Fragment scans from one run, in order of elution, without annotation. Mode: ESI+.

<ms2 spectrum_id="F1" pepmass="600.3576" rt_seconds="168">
<mzs>72.011 100.083 128.082 129.085 156.080 157.083 164.086 165.089 182.170 224.150 255.192 283.189 284.193 301.180 319.111 319.190 320.195 368.666 369.169 446.297 447.298</mzs>
<intensities>2 3 100 8 92 9 20 2 3 3 3 22 4 2 1 3 1 5 3 14 4</intensities>
</ms2>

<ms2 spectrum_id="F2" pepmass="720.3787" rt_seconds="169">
<mzs>291.156 312.110 313.112 368.667 369.169 400.198 431.240 432.242 433.239 556.254 622.340 717.369 717.867 720.378</mzs>
<intensities>1 5 1 1 1 1 6 1 1 1 1 1 1 100</intensities>
</ms2>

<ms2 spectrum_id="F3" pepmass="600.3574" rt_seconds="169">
<mzs>72.011 100.084 121.040 128.082 129.085 156.080 157.082 164.086 165.090 182.170 198.040 224.149 255.195 283.189 284.193 291.197 301.180 303.194 319.191 368.667 369.169 369.667 446.295 447.297</mzs>
<intensities>2 4 1 89 8 100 9 18 2 4 1 4 3 21 4 1 2 1 4 8 3 2 16 5</intensities>
</ms2>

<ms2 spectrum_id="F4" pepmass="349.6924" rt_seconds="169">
<mzs>72.011 99.015 100.018 100.083 128.082 129.085 149.061 155.042 156.080 157.083 164.086 165.089 182.171 224.148 255.193 283.190 290.126</mzs>
<intensities>2 52 3 5 100 7 1 2 45 4 47 5 2 1 1 6 3</intensities>
</ms2>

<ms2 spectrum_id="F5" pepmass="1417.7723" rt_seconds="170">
<mzs>720.378 721.382 722.382 723.383</mzs>
<intensities>100 40 12 3</intensities>
</ms2>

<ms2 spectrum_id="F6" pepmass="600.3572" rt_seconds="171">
<mzs>72.010 100.083 128.081 129.084 140.046 156.079 157.083 164.086 165.091 182.170 198.038 199.040 224.147 255.191 282.162 283.190 284.195 301.175 319.195 350.163 368.662 369.167 369.677 446.296 447.304 481.296 565.235 597.419</mzs>
<intensities>2 4 96 8 2 100 12 18 3 4 3 2 4 4 2 17 5 5 2 3 6 3 2 15 3 3 2 2</intensities>
</ms2>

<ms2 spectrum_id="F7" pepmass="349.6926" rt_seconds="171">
<mzs>72.010 99.015 100.018 100.083 128.082 129.085 155.042 156.080 157.082 164.086 165.088 182.171 224.147 255.193 283.190 284.194 290.128</mzs>
<intensities>2 57 3 5 100 7 1 45 4 52 5 2 2 1 5 1 3</intensities>
</ms2>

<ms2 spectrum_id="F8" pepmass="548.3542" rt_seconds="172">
<mzs>99.015 164.085 165.089 168.081 185.109 252.180 290.128 291.128 306.192 307.197 321.210 348.207 400.275 401.280 416.307 417.308 428.271 429.276 430.279 460.299 461.302 462.304 478.308 481.294 516.326 517.329 518.333 548.353</mzs>
<intensities>1 4 1 1 1 1 1 1 9 2 1 3 5 1 4 1 42 11 2 17 6 1 1 1 33 11 2 100</intensities>
</ms2>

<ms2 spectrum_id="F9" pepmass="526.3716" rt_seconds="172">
<mzs>95.056 122.034 133.077 135.056 150.105 160.090 161.074 161.110 162.077 178.103 179.088 179.104 196.115 196.151 210.131 228.143 266.162 267.163 356.250 374.263 406.288 444.305 445.312 462.317 476.333 477.337 494.342 495.351</mzs>
<intensities>5 5 7 5 5 5 45 6 6 100 20 14 27 5 18 5 36 7 15 13 5 35 12 6 30 10 23 6</intensities>
</ms2>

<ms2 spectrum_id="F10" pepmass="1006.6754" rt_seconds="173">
<mzs>479.284 480.285 481.300 482.303 483.306 516.326 548.353 549.357 550.358</mzs>
<intensities>4 2 58 17 3 2 100 32 6</intensities>
</ms2>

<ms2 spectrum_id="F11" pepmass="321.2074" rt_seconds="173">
<mzs>67.021 79.020 81.038 91.023 93.040 95.054 105.041 107.059 108.053 109.073 117.045 125.070 126.029 136.051 137.057 140.086 150.068 153.080 168.081 169.084 181.081 185.109 186.114 264.255 289.178 321.203</mzs>
<intensities>2 1 2 1 3 2 1 2 6 5 1 1 2 74 5 1 2 6 100 7 2 18 1 2 1 2</intensities>
</ms2>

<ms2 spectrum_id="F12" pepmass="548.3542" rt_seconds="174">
<mzs>164.085 168.080 185.110 252.183 258.168 306.193 307.196 321.205 334.186 348.207 375.129 393.141 400.276 401.278 416.310 417.309 428.273 429.277 430.279 460.299 461.303 462.306 478.309 481.299 516.326 517.331 518.334 548.353</mzs>
<intensities>1 2 1 1 1 8 2 1 1 3 1 1 3 1 3 1 35 11 2 16 4 1 1 1 29 11 2 100</intensities>
</ms2>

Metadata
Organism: Moorena bouillonii
Mass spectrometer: impact HD
Latitude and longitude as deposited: 13.44 N, 144.64 E
Material: cyanobacterial biomass
Shrimp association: shrimp
Setting: Guam
Extract: dichloromethane-methanol (2:1)
Study: Moorena bouillonii extracts
